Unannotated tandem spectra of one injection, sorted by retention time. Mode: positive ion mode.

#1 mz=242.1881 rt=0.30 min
{"data": [[98.9716,1000],[88.1099,541],[200.1315,457],[139.9961,447],[181.9718,342],[140.9990,340],[159.1411,291],[99.9752,240],[127.0794,208],[225.1414,208],[183.1046,200],[157.0901,185],[180.9703,161],[225.1169,159]]}

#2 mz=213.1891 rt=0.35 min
{"data": [[88.1131,1000],[213.1893,188],[127.0867,88],[85.0408,43],[154.0887,42],[195.1061,39],[196.1239,36],[171.0736,32],[96.9224,32],[171.1167,32],[196.0632,30]]}

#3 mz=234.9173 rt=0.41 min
{"data": [[136.9397,1000],[234.9162,310],[218.1102,73],[179.1036,59],[217.1140,45]]}

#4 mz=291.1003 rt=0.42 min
{"data": [[291.1002,1000],[209.0699,14],[273.1527,12],[209.1161,10],[209.0578,8],[208.0677,8],[104.9920,5],[233.1116,5]]}

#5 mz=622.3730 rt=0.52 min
{"data": [[622.3743,1000],[219.1742,827],[387.1817,120]]}

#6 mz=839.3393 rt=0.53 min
{"data": [[453.1673,1000],[425.1362,307],[839.3403,149]]}

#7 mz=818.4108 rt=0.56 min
{"data": [[415.2115,1000],[432.2381,522],[387.1800,301],[818.4094,262],[404.2068,189],[119.0862,103],[281.1387,65]]}

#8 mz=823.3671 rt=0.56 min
{"data": [[437.1938,1000],[823.3654,304],[409.1626,247]]}

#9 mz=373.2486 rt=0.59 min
{"data": [[286.1435,1000],[88.1136,736],[373.2475,571],[201.0544,232],[355.2654,35]]}

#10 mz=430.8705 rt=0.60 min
{"data": [[133.0651,1000],[297.1345,758],[279.1219,257],[414.1995,164],[119.0875,121],[395.2943,88],[413.3129,54],[413.1937,44],[151.0736,43],[415.2055,41],[396.1828,40],[111.0416,35]]}

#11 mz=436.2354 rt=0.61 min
{"data": [[419.2222,1000],[120.0896,216],[119.0852,152],[121.0914,95],[136.0839,94],[135.0799,75],[229.0019,46],[418.2246,44],[401.2204,42],[137.0896,36]]}

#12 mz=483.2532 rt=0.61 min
{"data": [[483.2495,1000],[415.2093,339],[69.0471,273],[119.0873,128],[448.3438,40],[281.1338,34],[430.2964,31],[447.3494,25],[423.2289,23],[412.3301,20],[465.3363,17],[429.3489,17],[239.1497,15],[481.7072,13]]}

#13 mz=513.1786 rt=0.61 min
{"data": [[513.1810,1000],[453.1624,229],[99.0921,55],[124.9906,44],[259.0637,43],[379.1053,34],[185.0141,34],[233.0476,24],[319.0884,21],[277.0764,21],[289.0775,15],[215.0412,14],[496.3591,12],[235.0644,11]]}

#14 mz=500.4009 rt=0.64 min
{"data": [[483.3585,1000],[447.3477,671],[465.3609,631],[429.3329,500],[371.2288,292],[86.0968,179],[411.3268,172],[133.0852,147],[401.3451,128],[249.1835,110],[177.1130,106],[89.0623,81],[223.1703,74],[245.2221,71]]}

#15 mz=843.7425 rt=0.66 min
{"data": [[453.1735,1000],[428.2969,620],[415.2090,573],[416.2180,498],[429.2720,496],[432.2388,422],[455.1685,413],[412.2956,374],[437.2067,289],[456.1688,276],[429.3132,191],[394.2969,183],[438.2050,154],[437.1871,135]]}

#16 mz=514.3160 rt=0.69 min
{"data": [[514.3148,1000],[100.1134,294],[415.2117,260],[119.0858,136],[135.0803,29],[281.1383,27],[83.0871,27],[454.1594,19],[303.1235,13],[512.6832,11],[207.0639,9]]}

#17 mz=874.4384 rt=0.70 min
{"data": [[460.2672,1000],[443.2058,609],[415.2110,542],[874.4321,304],[432.2377,188],[119.0860,117],[459.1774,31]]}

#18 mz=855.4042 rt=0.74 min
{"data": [[439.2014,1000],[855.4053,991],[440.2032,815],[438.1977,723],[437.1960,392],[441.2082,352],[469.2192,40]]}

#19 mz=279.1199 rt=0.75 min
{"data": [[98.9766,1000],[149.0231,890],[158.9964,668],[159.0320,551],[201.0457,516],[219.0520,209],[219.0879,172],[205.0877,116],[219.0151,105],[173.0507,80],[133.0655,65],[111.0431,52],[177.0294,51],[121.1012,47]]}

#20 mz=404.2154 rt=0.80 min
{"data": [[387.1936,1000],[331.1313,636],[175.0157,156],[404.2182,99],[275.0688,62],[231.0791,32]]}

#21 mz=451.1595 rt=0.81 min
{"data": [[451.1661,1000],[395.1013,286],[331.1313,252],[433.1573,139],[377.0910,130],[387.1943,130],[434.1788,123],[391.1679,56],[175.0167,50],[321.0279,49],[339.0344,28],[321.0414,26],[369.1793,25],[227.0480,24]]}

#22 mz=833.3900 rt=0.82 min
{"data": [[419.1833,1000],[833.3887,366],[437.1931,198]]}

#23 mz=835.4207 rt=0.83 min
{"data": [[421.2191,1000],[835.4187,566],[437.1937,311]]}

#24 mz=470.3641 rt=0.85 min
{"data": [[470.3707,1000],[453.3442,376],[102.1294,192],[327.1997,158],[389.3415,103],[133.0862,74],[435.3403,72],[74.0992,70],[417.3324,55],[177.1112,43],[89.0632,35],[100.1134,27],[365.2994,26],[407.3524,26]]}

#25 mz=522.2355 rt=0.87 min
{"data": [[449.1494,1000],[393.0865,385],[522.2392,193],[337.0249,106],[505.2175,104],[260.9931,46],[437.1951,40]]}

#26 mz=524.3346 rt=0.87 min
{"data": [[451.1638,1000],[524.3336,386],[395.1019,185],[88.1133,126],[331.1322,95],[507.2221,83],[433.1541,72],[387.1937,70],[377.0899,41]]}

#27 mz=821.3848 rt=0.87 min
{"data": [[437.1933,1000],[407.1833,752],[821.3874,414],[453.1669,35]]}

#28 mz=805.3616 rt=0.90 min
{"data": [[437.1935,1000],[391.1885,349],[421.2104,119],[407.1823,100]]}

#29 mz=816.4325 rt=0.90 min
{"data": [[415.2112,1000],[251.1283,492],[385.1994,453],[816.4378,435],[432.2383,348],[402.2266,282],[119.0856,131],[474.2872,129],[133.0660,98],[439.2427,91],[281.1388,88],[419.1776,75],[437.1935,44],[261.1169,43]]}

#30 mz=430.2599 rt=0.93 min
{"data": [[430.2570,1000],[88.1133,780],[133.0644,503],[251.1276,363],[413.1963,281],[279.1224,140],[385.2015,78],[263.1314,37],[119.0853,36],[395.1864,32]]}

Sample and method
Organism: Homo sapiens
Clinical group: scleroderma with PAH
Material: plasma
Method: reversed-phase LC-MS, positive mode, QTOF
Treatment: rest
Dataset: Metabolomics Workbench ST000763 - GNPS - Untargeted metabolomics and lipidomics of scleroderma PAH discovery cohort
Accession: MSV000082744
